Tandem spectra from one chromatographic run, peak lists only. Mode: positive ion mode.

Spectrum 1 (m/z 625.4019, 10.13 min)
289.9507: 1
331.9612: 1
351.9666: 1
393.9784: 3
413.9826: 2
415.9806: 1
455.9962: 3
476.0020: 2
477.9948: 5
540.0138: 15
541.0192: 2
558.0251: 4
622.0384: 100
623.0413: 28
625.4021: 32

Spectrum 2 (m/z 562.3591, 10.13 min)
83.0868: 2
95.0895: 2
107.9698: 2
109.1026: 3
137.0970: 2
149.1021: 2
165.0936: 100
166.0969: 7
252.2725: 8
262.2583: 12
264.2732: 73
265.2783: 9
266.2846: 4
279.2363: 4
282.2845: 22
283.2852: 7
309.3363: 2
310.3164: 8
327.3463: 4
342.7822: 3
429.3754: 2
527.5153: 2
544.5145: 5
559.1376: 3
559.3818: 2
559.4714: 3
559.5295: 12
560.5256: 7

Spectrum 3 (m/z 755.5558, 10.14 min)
216.9261: 2
345.2446: 2
578.5610: 2
603.4374: 2
627.4344: 2
627.5051: 3
697.4833: 2
699.4995: 3
752.4807: 2
753.5357: 2
753.5818: 2
755.5553: 100

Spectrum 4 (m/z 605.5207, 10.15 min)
321.2460: 23
322.2491: 4
323.2011: 1
323.2611: 28
324.2644: 7
325.2182: 1
325.2715: 1
603.5048: 40
605.5209: 100

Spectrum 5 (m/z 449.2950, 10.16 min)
111.0447: 1
127.0388: 2
135.0830: 3
149.0979: 1
163.0765: 5
165.0937: 12
166.0966: 1
181.0866: 2
187.0408: 5
337.1680: 2
344.0565: 4
429.3831: 1
430.1317: 1
447.2869: 2
449.2947: 100

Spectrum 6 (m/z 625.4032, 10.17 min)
289.9495: 1
327.2317: 6
328.2376: 1
331.9614: 2
343.2276: 5
345.2437: 28
346.2491: 5
353.9615: 1
393.9797: 2
413.9872: 2
415.9828: 1
455.9933: 2
476.0020: 2
477.9985: 4
540.0164: 12
541.0214: 2
558.0225: 4
622.0388: 100
623.0418: 28
625.4008: 36

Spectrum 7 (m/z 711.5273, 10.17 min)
127.0757: 1
133.0875: 1
165.0942: 2
345.2441: 4
431.3076: 1
627.5068: 5
628.5052: 2
708.1708: 1
709.2010: 2
709.5784: 1
711.5283: 100

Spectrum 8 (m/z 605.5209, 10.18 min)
305.2494: 1
321.2455: 18
322.2487: 4
323.2613: 34
324.2651: 7
325.2672: 1
603.5048: 27
605.5206: 100

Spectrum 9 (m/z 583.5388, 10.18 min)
83.0873: 6
95.0876: 9
97.1030: 11
109.1033: 10
111.0825: 6
111.1186: 8
121.1031: 13
123.1189: 6
125.0983: 9
135.1190: 20
139.1144: 15
149.1349: 20
153.1299: 15
163.1507: 15
167.1459: 12
177.1665: 13
181.1622: 13
191.1829: 9
195.1779: 9
209.1934: 7
247.2464: 58
248.2495: 13
265.2572: 100
266.2604: 22
283.2679: 29
284.2717: 6
529.5059: 10
581.3745: 19

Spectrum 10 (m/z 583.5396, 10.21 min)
83.0875: 8
95.0877: 11
97.1033: 15
109.1031: 11
111.0823: 7
111.1191: 9
121.1036: 17
123.1191: 8
125.0984: 11
135.1193: 25
139.1145: 17
149.1352: 24
153.1304: 17
163.1509: 20
167.1467: 12
171.1413: 7
177.1665: 15
181.1618: 11
191.1831: 11
195.1782: 11
209.1940: 8
247.2464: 61
248.2500: 13
265.2572: 100
266.2607: 21
283.2681: 29
529.5075: 10
581.3762: 31

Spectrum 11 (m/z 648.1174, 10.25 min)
157.1075: 1
175.1357: 1
216.9256: 2
327.2331: 3
342.2238: 1
365.1836: 1
367.3702: 1
380.7552: 1
409.2769: 2
409.7715: 1
438.2996: 1
447.3010: 3
467.3269: 2
467.8101: 1
505.4316: 1
525.8615: 1
527.4190: 2
528.4133: 1
581.3702: 1
591.4456: 1
605.4702: 1
607.4827: 1
621.4319: 1
645.5436: 1
646.5203: 1
648.1154: 100

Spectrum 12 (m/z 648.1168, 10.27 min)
175.1361: 1
245.1536: 5
246.1545: 1
327.2351: 10
328.2363: 2
351.2275: 1
389.2556: 2
409.2697: 2
409.7833: 1
438.2995: 1
438.7925: 1
448.3036: 1
458.3071: 1
505.3382: 2
505.4292: 9
506.4309: 3
527.4110: 11
528.4142: 4
529.4225: 2
622.4224: 1
645.4729: 1
648.1169: 100

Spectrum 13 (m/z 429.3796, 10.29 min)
121.0665: 1
135.0818: 1
136.0906: 3
137.0981: 4
139.0770: 1
149.0985: 7
152.0866: 1
159.1196: 1
163.1144: 8
164.0858: 21
165.0938: 100
166.0970: 10
175.1143: 3
177.0936: 9
177.1302: 2
179.1096: 1
187.1154: 2
189.1291: 1
191.1095: 8
201.1318: 2
205.1259: 11
206.1288: 2
219.1412: 4
233.1575: 2
247.1733: 1
289.2186: 1
303.2363: 1
429.3791: 6

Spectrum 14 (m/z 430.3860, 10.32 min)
109.1026: 1
121.0659: 2
135.0826: 2
136.0897: 3
137.0981: 5
149.0983: 5
159.1204: 1
163.1141: 8
164.0861: 22
165.0936: 100
166.0972: 12
175.1145: 3
177.0938: 7
177.1314: 1
178.0975: 1
187.1152: 2
191.1106: 6
201.1318: 1
205.1254: 11
206.1280: 1
219.1425: 2
233.1574: 1
430.3871: 16

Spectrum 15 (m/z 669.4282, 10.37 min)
137.1342: 1
271.1700: 1
327.2375: 1
553.4268: 1
554.4376: 1
612.4656: 1
630.4713: 1
666.5722: 1
667.3309: 1
667.3830: 1
667.4626: 26
667.7065: 1
667.7991: 26
669.4271: 100

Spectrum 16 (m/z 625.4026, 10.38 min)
329.9650: 1
331.9602: 2
344.2607: 2
351.9663: 1
393.9771: 3
395.9778: 1
413.9843: 2
415.9806: 2
455.9953: 2
476.0069: 3
477.9982: 5
540.0142: 12
541.0188: 2
558.0267: 4
622.0374: 100
623.0400: 27
625.4025: 48

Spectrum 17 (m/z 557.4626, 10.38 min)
95.0884: 5
303.2310: 9
554.4360: 7
555.4159: 4
557.4623: 100

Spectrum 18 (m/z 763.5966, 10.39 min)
165.0934: 1
464.2835: 1
478.3025: 1
479.3560: 1
481.3794: 1
483.3525: 3
484.3601: 1
579.4405: 1
703.5388: 1
760.1848: 1
760.5162: 3
760.8679: 2
761.1852: 1
761.4960: 1
761.6149: 3
763.5961: 100

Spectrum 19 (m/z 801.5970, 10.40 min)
309.2829: 1
310.2920: 1
311.2884: 1
419.2594: 1
675.4965: 1
676.5139: 1
740.5260: 1
741.5468: 1
801.5971: 100

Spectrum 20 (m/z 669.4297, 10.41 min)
325.2186: 1
553.4312: 2
666.5399: 1
666.8030: 1
667.4638: 75
667.7161: 1
667.7985: 83
669.4283: 100

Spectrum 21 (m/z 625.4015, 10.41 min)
289.9453: 1
331.9580: 1
351.9644: 1
393.9763: 3
395.9750: 1
413.9836: 2
455.9931: 3
476.0022: 2
477.9984: 4
478.9976: 1
540.0148: 12
541.0226: 2
558.0238: 4
622.0386: 100
623.0410: 27
625.4027: 42

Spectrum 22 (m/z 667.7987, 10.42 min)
115.0805: 1
117.0929: 1
147.1172: 1
215.1822: 1
233.1935: 1
277.2130: 1
325.2150: 3
326.2209: 1
327.2234: 1
351.2376: 1
380.2522: 2
409.7737: 1
438.2952: 1
447.3014: 2
448.3022: 1
467.3100: 1
496.3341: 1
505.3384: 1
525.3580: 1
553.4271: 1
563.3881: 1
605.4586: 2
606.4639: 2
629.4714: 1
664.4492: 1
664.6157: 1
665.5443: 1
667.7986: 100

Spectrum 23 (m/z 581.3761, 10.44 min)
127.0400: 1
236.2365: 1
259.1154: 1
299.2009: 6
300.2006: 1
301.2200: 2
303.2325: 1
325.2186: 6
326.2247: 1
327.2279: 1
542.4225: 1
579.4456: 5
581.3751: 100

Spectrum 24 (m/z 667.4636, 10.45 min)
89.0621: 2
124.0892: 2
133.0871: 1
323.2016: 6
324.2065: 3
325.2180: 5
326.2299: 1
327.2343: 5
328.2366: 1
351.2260: 1
389.2603: 1
409.2748: 2
409.7758: 1
438.2981: 2
447.3090: 2
467.8165: 1
496.3380: 1
505.3401: 1
563.3910: 2
605.4609: 8
606.4663: 12
607.4701: 2
621.4280: 1
630.4658: 1
633.4172: 1
664.6254: 1
665.5411: 2
667.4655: 100

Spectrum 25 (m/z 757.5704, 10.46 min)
310.2870: 1
369.3673: 1
419.2615: 3
420.2588: 1
701.5187: 2
702.5163: 1
757.5704: 100

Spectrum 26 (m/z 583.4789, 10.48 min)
301.2178: 6
303.2349: 2
580.4440: 1
581.3752: 100
583.4780: 60

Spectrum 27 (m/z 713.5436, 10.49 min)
711.5601: 1
713.5435: 100

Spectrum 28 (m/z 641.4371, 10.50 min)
80.9492: 3
107.0864: 1
163.1506: 1
189.1494: 1
203.1807: 1
229.1979: 1
249.1851: 1
323.2014: 34
324.2040: 5
325.2173: 65
326.2224: 13
327.2318: 21
328.2372: 4
339.2921: 2
357.2849: 9
358.2857: 3
581.3808: 1
583.4803: 14
584.4807: 5
585.4821: 1
605.4606: 100
606.4626: 37
607.4677: 8
639.4149: 2

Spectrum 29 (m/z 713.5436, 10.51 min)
711.5703: 1
713.5432: 100

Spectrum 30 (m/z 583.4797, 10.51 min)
301.2208: 2
303.2337: 5
581.2963: 2
581.3757: 100
583.4788: 38

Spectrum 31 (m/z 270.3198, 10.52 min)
186.2247: 54
187.2297: 5
254.2509: 13
270.3194: 100

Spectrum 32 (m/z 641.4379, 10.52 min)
80.9499: 2
82.9475: 2
101.0744: 3
135.1212: 2
229.2009: 2
264.2721: 3
271.1385: 3
283.2695: 7
301.2134: 2
321.2592: 2
323.2033: 36
324.2018: 7
325.2174: 87
326.2207: 18
327.1737: 2
327.2308: 25
328.2365: 4
340.2936: 2
357.2856: 14
358.2862: 4
429.3782: 4
581.3708: 3
583.4805: 22
584.4831: 9
605.4598: 100
606.4639: 44
607.4711: 8
639.3668: 2

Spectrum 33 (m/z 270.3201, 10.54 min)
88.0784: 5
186.2265: 36
187.2295: 8
254.2547: 8
256.2665: 5
270.3197: 100

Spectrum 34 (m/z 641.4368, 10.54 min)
101.0726: 4
147.1207: 4
149.1330: 3
229.2018: 3
243.2149: 4
264.2740: 8
275.2009: 3
283.2724: 4
323.2010: 31
324.2048: 10
325.2183: 72
326.2198: 20
327.2314: 27
328.2379: 5
357.2876: 16
358.2896: 4
361.2401: 3
429.3772: 8
560.5108: 6
561.5136: 3
580.4476: 3
581.3743: 3
583.4774: 24
584.4832: 9
605.4609: 100
606.4615: 39
607.4623: 10
641.4352: 3

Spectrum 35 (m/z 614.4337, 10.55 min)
122.0633: 2
152.0733: 9
165.0939: 34
166.0981: 5
186.0615: 100
187.0638: 10
188.0600: 4
205.1276: 2
225.0464: 1
301.2181: 1
321.2463: 2
323.2024: 1
323.2649: 1
335.1586: 1
345.1117: 6
346.1145: 1
429.3804: 3
560.5104: 4
561.5270: 1
579.4462: 2
611.4114: 98
611.5106: 2
612.4153: 52
614.4246: 4

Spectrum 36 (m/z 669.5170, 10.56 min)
323.2012: 1
325.2160: 1
327.2321: 1
557.3943: 1
605.4684: 1
606.4639: 1
631.4733: 1
667.4648: 5
667.7974: 5
669.5168: 100

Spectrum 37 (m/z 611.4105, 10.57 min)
122.0662: 1
152.0735: 2
165.0941: 6
166.0968: 1
186.0622: 19
187.0642: 1
345.1104: 3
346.1088: 1
568.4254: 1
608.5099: 4
609.5084: 2
611.4113: 100

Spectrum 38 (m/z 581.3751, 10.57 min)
297.1897: 1
301.2185: 2
302.2202: 1
303.2373: 1
323.1999: 2
324.2935: 1
566.5518: 1
579.3610: 1
579.4543: 1
581.3755: 100

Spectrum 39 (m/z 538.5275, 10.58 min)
95.0872: 1
208.2087: 2
236.2420: 9
237.2413: 2
252.2730: 10
253.2759: 2
254.2500: 1
256.2667: 1
264.2736: 100
265.2759: 20
266.2809: 2
282.2842: 18
283.2878: 5
502.5118: 1
520.5203: 2
521.5232: 1

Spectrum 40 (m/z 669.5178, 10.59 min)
325.2168: 2
327.2304: 4
349.2169: 7
350.2198: 1
557.3940: 1
586.5236: 1
587.5298: 1
605.4572: 1
606.4777: 1
609.5001: 1
610.5007: 1
631.4760: 6
632.4810: 4
633.4816: 1
667.4041: 1
667.4631: 6
667.7972: 6
669.5161: 100

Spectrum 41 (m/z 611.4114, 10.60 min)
122.0656: 1
152.0714: 3
165.0944: 15
186.0621: 28
187.0636: 2
283.2664: 2
305.2521: 2
327.2360: 4
328.2395: 2
345.1119: 5
475.1702: 1
608.5135: 15
609.3865: 1
609.4969: 29
611.4116: 100

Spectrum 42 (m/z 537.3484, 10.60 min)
183.1060: 1
186.0934: 1
199.1005: 1
208.2099: 3
236.2426: 5
237.2405: 1
244.1287: 1
252.2709: 5
253.2742: 1
254.2459: 1
256.2687: 1
264.2741: 49
265.2764: 9
282.2856: 11
283.2846: 1
284.2927: 1
318.7915: 1
453.8040: 1
499.2821: 1
520.5139: 2
534.5146: 1
537.3486: 100

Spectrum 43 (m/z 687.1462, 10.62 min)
313.2051: 1
327.2311: 4
328.2434: 1
349.2169: 13
350.2218: 1
380.2502: 1
389.2559: 1
404.3186: 2
405.3198: 1
409.2737: 2
438.2928: 1
438.7947: 1
467.3136: 2
467.8143: 1
496.3357: 1
496.8441: 1
505.3432: 1
563.3879: 1
621.4295: 1
631.4785: 16
632.4805: 4
633.4823: 2
679.4833: 1
684.5613: 3
685.4432: 2
685.5068: 1
685.5679: 2
687.1458: 100

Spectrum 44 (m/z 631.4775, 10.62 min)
226.9582: 1
285.0163: 1
311.2032: 2
313.2199: 3
325.2175: 3
326.2224: 2
327.2333: 43
328.2343: 8
329.2300: 1
341.0217: 2
349.2173: 100
350.2199: 23
351.2290: 2
353.3632: 2
355.0782: 4
356.0770: 2
560.5060: 3
561.5157: 2
593.4580: 5
594.4631: 2
628.4092: 6
628.5034: 5
629.4547: 5
629.5602: 2
631.4754: 57

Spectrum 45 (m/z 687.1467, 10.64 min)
117.0926: 1
233.1812: 1
327.2340: 2
328.2345: 1
342.2247: 1
349.2191: 3
350.2177: 1
389.2567: 1
404.3167: 1
409.2751: 1
409.7785: 1
438.2948: 1
438.7942: 1
447.2951: 1
467.3202: 1
467.8174: 1
505.3409: 1
525.8755: 1
554.8859: 1
563.3845: 1
621.4351: 1
629.4526: 1
631.4780: 4
632.4815: 2
679.4725: 1
684.5699: 1
685.4376: 2
687.1457: 100

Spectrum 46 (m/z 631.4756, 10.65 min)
223.0646: 6
324.2611: 4
325.2130: 14
327.2310: 44
349.2195: 100
350.2198: 19
355.0749: 9
560.5111: 5
561.5135: 5
593.4625: 14
594.4721: 6
628.4092: 19
628.5018: 13
629.4594: 9
629.5607: 9
631.4753: 59

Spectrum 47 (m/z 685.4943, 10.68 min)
90.9786: 43
117.0928: 40
216.9290: 42
313.2072: 45
349.2178: 100
380.2496: 51
390.2620: 45
404.3315: 39
409.2697: 96
409.7754: 64
447.3083: 66
496.3355: 47
505.3453: 56
525.3621: 74
544.6896: 39
554.8815: 61
564.3835: 43
621.4233: 54
622.4298: 42
625.4206: 83
627.4488: 50
661.6852: 38
679.4634: 41
680.4775: 38
682.2206: 68
682.6033: 42

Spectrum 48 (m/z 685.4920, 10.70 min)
216.9288: 83
273.1850: 75
327.2276: 67
389.2575: 100
409.2725: 79
447.2984: 55
467.3103: 64
496.3385: 54
505.3485: 56
525.3569: 73
554.8836: 60
563.3809: 53
621.4135: 52
625.3910: 58
631.4720: 66
679.4497: 53
682.6177: 52
683.4521: 56

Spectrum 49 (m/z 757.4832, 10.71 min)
369.3558: 3
639.5030: 5
688.5391: 2
735.5071: 2
755.2325: 2
755.5645: 4
757.4817: 100

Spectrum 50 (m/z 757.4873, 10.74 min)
216.9299: 3
226.9549: 2
327.2325: 3
328.2337: 2
329.2467: 3
369.3575: 3
479.3602: 2
555.4433: 12
556.4505: 4
662.6077: 2
757.4823: 100

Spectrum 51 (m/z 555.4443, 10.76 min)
273.1850: 64
274.1879: 13
291.1981: 1
299.2001: 5
301.2142: 2
327.2317: 100
328.2355: 21
329.2387: 2
355.0782: 1
552.6451: 1
553.4873: 2
555.4444: 49

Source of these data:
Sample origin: Homo sapiens
MS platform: maXis
Preparation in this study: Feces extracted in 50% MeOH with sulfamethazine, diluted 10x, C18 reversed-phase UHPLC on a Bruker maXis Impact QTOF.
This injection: extract: 50% methanol; method: C18 RP-UHPLC, Bruker maXis Impact; clinical group: HIV infection with opioid and methamphetamine addiction; material: feces; treatment: with buffer
Project: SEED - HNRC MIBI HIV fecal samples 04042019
